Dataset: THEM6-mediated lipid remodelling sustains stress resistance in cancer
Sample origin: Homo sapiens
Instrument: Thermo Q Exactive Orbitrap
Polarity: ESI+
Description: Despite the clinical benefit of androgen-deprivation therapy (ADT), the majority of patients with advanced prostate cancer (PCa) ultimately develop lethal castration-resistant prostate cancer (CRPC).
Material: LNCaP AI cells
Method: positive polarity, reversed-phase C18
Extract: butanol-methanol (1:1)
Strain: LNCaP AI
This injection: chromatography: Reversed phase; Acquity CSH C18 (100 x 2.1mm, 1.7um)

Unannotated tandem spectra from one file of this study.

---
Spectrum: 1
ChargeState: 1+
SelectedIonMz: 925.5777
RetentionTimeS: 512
mz_values: [90.988, 283.020, 476.050, 575.918, 643.559, 890.723]
intensity_values: [99, 1000, 108, 121, 145, 98]

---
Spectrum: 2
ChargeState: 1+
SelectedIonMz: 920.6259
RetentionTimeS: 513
mz_values: [80.802, 84.951, 87.565, 91.367, 104.806, 104.820, 643.563, 768.783]
intensity_values: [128, 125, 123, 858, 133, 126, 1000, 160]

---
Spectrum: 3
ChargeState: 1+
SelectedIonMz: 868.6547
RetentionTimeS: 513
mz_values: [184.074, 232.878, 278.901, 418.368, 437.988, 731.107, 810.596]
intensity_values: [1000, 52, 50, 53, 56, 63, 68]

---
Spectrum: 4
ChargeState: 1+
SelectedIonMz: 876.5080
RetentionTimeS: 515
mz_values: [86.096, 136.091, 146.982, 500.586, 573.487, 648.788, 697.473, 720.757, 756.547]
intensity_values: [164, 133, 164, 154, 204, 170, 559, 145, 1000]

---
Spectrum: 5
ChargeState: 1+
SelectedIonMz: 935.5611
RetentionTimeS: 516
mz_values: [286.991, 309.263, 575.900, 935.560]
intensity_values: [1000, 63, 59, 753]

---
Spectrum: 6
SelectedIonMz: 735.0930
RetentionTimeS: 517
mz_values: [86.096, 184.073, 185.077]
intensity_values: [22, 1000, 43]

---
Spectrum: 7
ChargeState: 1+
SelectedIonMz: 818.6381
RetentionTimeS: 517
mz_values: [184.073, 760.582]
intensity_values: [1000, 81]

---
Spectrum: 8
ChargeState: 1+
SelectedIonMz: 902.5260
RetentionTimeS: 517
mz_values: [86.097, 132.178, 146.982, 247.009, 306.950, 340.190, 388.145, 577.518, 599.500, 720.920, 723.493, 782.569]
intensity_values: [136, 70, 579, 86, 77, 93, 75, 118, 690, 90, 633, 1000]

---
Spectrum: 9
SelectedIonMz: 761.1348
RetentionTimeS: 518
mz_values: [86.096, 184.073, 185.077]
intensity_values: [23, 1000, 43]

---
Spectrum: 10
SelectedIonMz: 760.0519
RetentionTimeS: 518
mz_values: [184.074]
intensity_values: [1000]

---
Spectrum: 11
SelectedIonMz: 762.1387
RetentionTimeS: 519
mz_values: [86.096, 184.073, 185.077, 186.078]
intensity_values: [21, 1000, 158, 22]

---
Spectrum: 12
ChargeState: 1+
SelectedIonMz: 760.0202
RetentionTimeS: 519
mz_values: [86.097, 184.073]
intensity_values: [21, 1000]

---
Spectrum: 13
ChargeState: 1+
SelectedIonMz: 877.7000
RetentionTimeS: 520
mz_values: [88.112, 163.049, 184.074, 760.579, 864.083]
intensity_values: [56, 29, 1000, 132, 31]

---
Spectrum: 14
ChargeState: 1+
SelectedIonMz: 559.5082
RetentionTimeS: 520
mz_values: [69.070, 81.070, 88.934, 95.086, 116.897, 185.864, 209.873, 279.268, 347.888]
intensity_values: [729, 770, 725, 882, 812, 708, 751, 1000, 767]

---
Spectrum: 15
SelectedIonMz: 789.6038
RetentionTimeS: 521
mz_values: [57.070, 71.086, 81.070, 83.085, 85.101, 95.086, 97.101, 109.102, 111.117, 184.073, 185.077, 186.078, 265.252, 339.290, 352.284, 605.551]
intensity_values: [25, 27, 29, 25, 22, 51, 35, 39, 21, 535, 177, 107, 50, 22, 33, 1000]

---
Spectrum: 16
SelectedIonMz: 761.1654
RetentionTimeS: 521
mz_values: [86.096, 184.073, 185.077]
intensity_values: [22, 1000, 54]

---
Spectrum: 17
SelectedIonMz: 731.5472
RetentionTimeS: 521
mz_values: [184.074, 590.523]
intensity_values: [1000, 127]

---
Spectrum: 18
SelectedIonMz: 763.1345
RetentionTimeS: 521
mz_values: [86.096, 184.073, 185.077, 186.078]
intensity_values: [24, 1000, 284, 134]

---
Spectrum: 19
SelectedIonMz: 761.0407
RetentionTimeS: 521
mz_values: [86.097, 184.074]
intensity_values: [23, 1000]

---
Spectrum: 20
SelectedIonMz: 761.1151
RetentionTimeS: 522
mz_values: [184.074, 185.077]
intensity_values: [1000, 64]

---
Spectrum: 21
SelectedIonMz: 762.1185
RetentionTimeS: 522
mz_values: [86.096, 184.073, 185.077, 186.078]
intensity_values: [22, 1000, 170, 28]

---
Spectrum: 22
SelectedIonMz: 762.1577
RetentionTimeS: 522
mz_values: [86.096, 184.073, 185.077]
intensity_values: [23, 1000, 154]

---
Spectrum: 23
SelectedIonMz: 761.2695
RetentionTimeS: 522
mz_values: [86.096, 184.073, 185.077]
intensity_values: [21, 1000, 72]

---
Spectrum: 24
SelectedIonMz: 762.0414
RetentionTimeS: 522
mz_values: [86.096, 184.073, 185.077]
intensity_values: [22, 1000, 152]

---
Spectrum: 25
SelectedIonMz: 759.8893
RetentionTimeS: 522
mz_values: [184.074]
intensity_values: [1000]

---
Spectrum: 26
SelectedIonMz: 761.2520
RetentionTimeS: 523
mz_values: [86.097, 184.074, 185.077]
intensity_values: [23, 1000, 73]

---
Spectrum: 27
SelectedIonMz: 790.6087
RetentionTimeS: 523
mz_values: [57.070, 71.086, 81.070, 83.086, 85.101, 95.086, 97.101, 109.101, 111.117, 123.117, 184.073, 185.077, 186.078, 265.253, 267.268, 339.290, 341.306, 352.285, 605.551, 606.554]
intensity_values: [29, 31, 34, 42, 24, 57, 45, 31, 25, 20, 61, 26, 21, 52, 33, 26, 21, 34, 1000, 27]

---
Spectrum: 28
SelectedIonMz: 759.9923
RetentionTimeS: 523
mz_values: [184.073]
intensity_values: [1000]

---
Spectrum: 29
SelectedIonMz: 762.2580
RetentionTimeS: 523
mz_values: [86.097, 184.073, 185.077, 186.078]
intensity_values: [21, 1000, 171, 33]

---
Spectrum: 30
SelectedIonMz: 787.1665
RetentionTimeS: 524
mz_values: [86.096, 184.073, 185.077]
intensity_values: [21, 1000, 49]

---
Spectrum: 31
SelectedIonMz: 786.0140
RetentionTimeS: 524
mz_values: [86.096, 184.073]
intensity_values: [23, 1000]

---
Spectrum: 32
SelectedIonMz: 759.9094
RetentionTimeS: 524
mz_values: [184.074]
intensity_values: [1000]

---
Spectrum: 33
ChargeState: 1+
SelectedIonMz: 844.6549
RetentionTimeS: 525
mz_values: [184.074, 786.604]
intensity_values: [1000, 74]

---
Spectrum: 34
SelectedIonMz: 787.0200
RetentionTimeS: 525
mz_values: [86.096, 184.074, 185.077]
intensity_values: [24, 1000, 29]

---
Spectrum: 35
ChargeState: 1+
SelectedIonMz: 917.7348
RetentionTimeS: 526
mz_values: [89.922, 130.896, 179.181, 184.074, 241.836, 457.497, 517.053, 623.427, 755.618, 786.596]
intensity_values: [48, 51, 56, 1000, 53, 51, 46, 59, 60, 198]

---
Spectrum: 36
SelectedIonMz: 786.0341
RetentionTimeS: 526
mz_values: [86.096, 184.073]
intensity_values: [21, 1000]

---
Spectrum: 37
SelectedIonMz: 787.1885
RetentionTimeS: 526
mz_values: [86.097, 184.073, 185.077]
intensity_values: [25, 1000, 47]

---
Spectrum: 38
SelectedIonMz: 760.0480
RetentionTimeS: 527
mz_values: [184.074]
intensity_values: [1000]

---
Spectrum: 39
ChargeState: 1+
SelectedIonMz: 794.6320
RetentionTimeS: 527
mz_values: [184.074, 653.550, 794.624]
intensity_values: [1000, 215, 28]

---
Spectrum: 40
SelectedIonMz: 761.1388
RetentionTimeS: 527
mz_values: [86.097, 184.074, 185.077]
intensity_values: [22, 1000, 48]

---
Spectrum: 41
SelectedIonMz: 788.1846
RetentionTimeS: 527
mz_values: [86.096, 184.073, 185.077, 186.078]
intensity_values: [24, 1000, 158, 24]

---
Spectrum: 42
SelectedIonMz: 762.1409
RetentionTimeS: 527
mz_values: [86.096, 184.074, 185.077, 186.078]
intensity_values: [21, 1000, 162, 23]

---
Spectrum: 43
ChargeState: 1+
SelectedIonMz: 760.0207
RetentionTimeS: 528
mz_values: [86.097, 184.074]
intensity_values: [21, 1000]

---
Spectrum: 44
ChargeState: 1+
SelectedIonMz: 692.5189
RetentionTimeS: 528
mz_values: [57.070, 77.990, 89.962, 95.086, 109.102, 165.957, 184.074, 239.238, 250.945, 282.281, 551.504, 577.519, 585.200]
intensity_values: [46, 33, 28, 43, 37, 30, 46, 43, 34, 41, 1000, 160, 36]

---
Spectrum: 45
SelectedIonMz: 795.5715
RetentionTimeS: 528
mz_values: [184.074, 185.077, 654.553]
intensity_values: [1000, 119, 205]

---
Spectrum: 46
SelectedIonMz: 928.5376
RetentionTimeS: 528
mz_values: [86.097, 110.872, 146.982, 202.169, 228.213, 232.811, 253.224, 253.939, 286.247, 507.031, 603.534, 625.518, 749.505, 808.584]
intensity_values: [81, 57, 354, 56, 64, 66, 70, 64, 58, 61, 90, 445, 358, 1000]

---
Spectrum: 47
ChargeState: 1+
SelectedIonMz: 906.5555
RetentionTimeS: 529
mz_values: [86.097, 146.167, 146.982, 162.212, 211.840, 280.779, 369.678, 423.732, 429.964, 542.522, 603.531, 605.050, 625.519, 738.551, 749.504, 808.582, 827.262, 863.796]
intensity_values: [100, 63, 634, 66, 76, 73, 78, 84, 66, 95, 106, 78, 592, 87, 467, 1000, 89, 81]

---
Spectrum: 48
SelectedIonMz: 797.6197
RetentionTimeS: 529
mz_values: [184.074, 185.077]
intensity_values: [1000, 101]

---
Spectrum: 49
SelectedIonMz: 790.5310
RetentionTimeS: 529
mz_values: [57.070, 81.070, 83.086, 86.096, 95.086, 97.101, 109.101, 120.966, 164.009, 184.074, 185.077, 186.078, 187.082, 265.253, 339.289, 341.305, 352.285, 605.551, 627.535, 649.517, 747.491, 790.525]
intensity_values: [26, 23, 24, 33, 40, 38, 27, 54, 138, 1000, 398, 370, 69, 33, 32, 37, 22, 674, 35, 241, 60, 27]

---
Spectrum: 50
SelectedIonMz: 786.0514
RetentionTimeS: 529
mz_values: [86.097, 184.074]
intensity_values: [26, 1000]

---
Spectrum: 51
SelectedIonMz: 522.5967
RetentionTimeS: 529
mz_values: [119.918, 216.987, 261.708, 264.270, 265.273, 266.276, 299.742, 315.303, 340.187, 384.385, 404.068, 441.363, 522.598]
intensity_values: [18, 19, 18, 81, 118, 65, 22, 21, 21, 20, 21, 18, 1000]

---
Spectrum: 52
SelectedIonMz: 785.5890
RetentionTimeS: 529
mz_values: [86.097, 184.074]
intensity_values: [23, 1000]

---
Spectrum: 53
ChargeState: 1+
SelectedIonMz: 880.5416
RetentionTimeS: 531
mz_values: [142.039, 146.982, 205.806, 599.500, 651.658, 723.488, 782.561]
intensity_values: [177, 908, 256, 850, 211, 478, 1000]

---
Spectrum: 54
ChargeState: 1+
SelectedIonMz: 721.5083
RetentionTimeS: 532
mz_values: [59.061, 86.096, 184.074, 185.077, 579.523, 580.531]
intensity_values: [916, 25, 1000, 114, 67, 219]

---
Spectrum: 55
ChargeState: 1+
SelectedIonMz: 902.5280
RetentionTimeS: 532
mz_values: [87.945, 99.973, 121.059, 146.982, 285.242, 356.843, 366.169, 458.659, 538.367, 599.499, 782.564, 815.984]
intensity_values: [204, 162, 212, 281, 198, 214, 199, 226, 254, 882, 1000, 289]

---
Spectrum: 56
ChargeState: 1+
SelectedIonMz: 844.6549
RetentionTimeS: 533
mz_values: [184.074, 498.430, 549.865, 659.582, 761.463, 773.947, 786.599]
intensity_values: [1000, 21, 22, 92, 22, 23, 117]

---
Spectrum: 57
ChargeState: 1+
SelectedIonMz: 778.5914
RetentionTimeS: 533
mz_values: [74.097, 116.144, 184.075, 343.030, 364.021]
intensity_values: [23, 1000, 28, 24, 21]

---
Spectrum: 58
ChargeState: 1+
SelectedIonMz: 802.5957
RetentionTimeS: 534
mz_values: [71.086, 75.044, 111.137, 150.033, 184.074, 205.193, 271.241, 289.252, 291.348, 334.091, 334.224, 616.018, 661.567]
intensity_values: [457, 879, 442, 503, 1000, 481, 625, 643, 585, 595, 474, 584, 677]

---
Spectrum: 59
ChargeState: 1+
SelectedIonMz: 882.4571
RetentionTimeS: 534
mz_values: [263.200, 521.411, 543.687, 762.507]
intensity_values: [124, 154, 131, 1000]

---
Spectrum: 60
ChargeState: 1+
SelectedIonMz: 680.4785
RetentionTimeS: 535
mz_values: [81.118, 88.957, 198.938, 372.025, 495.267, 551.332, 607.389, 663.450]
intensity_values: [138, 150, 148, 170, 608, 1000, 868, 273]

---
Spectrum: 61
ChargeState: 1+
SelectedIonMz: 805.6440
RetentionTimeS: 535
mz_values: [88.112, 92.107, 164.869, 259.984, 274.075, 300.015, 577.519, 651.180, 678.760, 714.159]
intensity_values: [182, 70, 83, 96, 76, 79, 1000, 84, 88, 82]

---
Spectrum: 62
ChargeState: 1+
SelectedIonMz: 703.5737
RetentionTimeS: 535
mz_values: [50.872, 57.474, 58.872, 61.732, 73.652, 112.272, 184.074, 508.836]
intensity_values: [29, 32, 31, 32, 34, 38, 1000, 37]

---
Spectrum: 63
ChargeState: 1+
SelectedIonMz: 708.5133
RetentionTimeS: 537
mz_values: [495.265, 551.327, 607.394, 622.023, 663.455]
intensity_values: [417, 777, 1000, 95, 729]
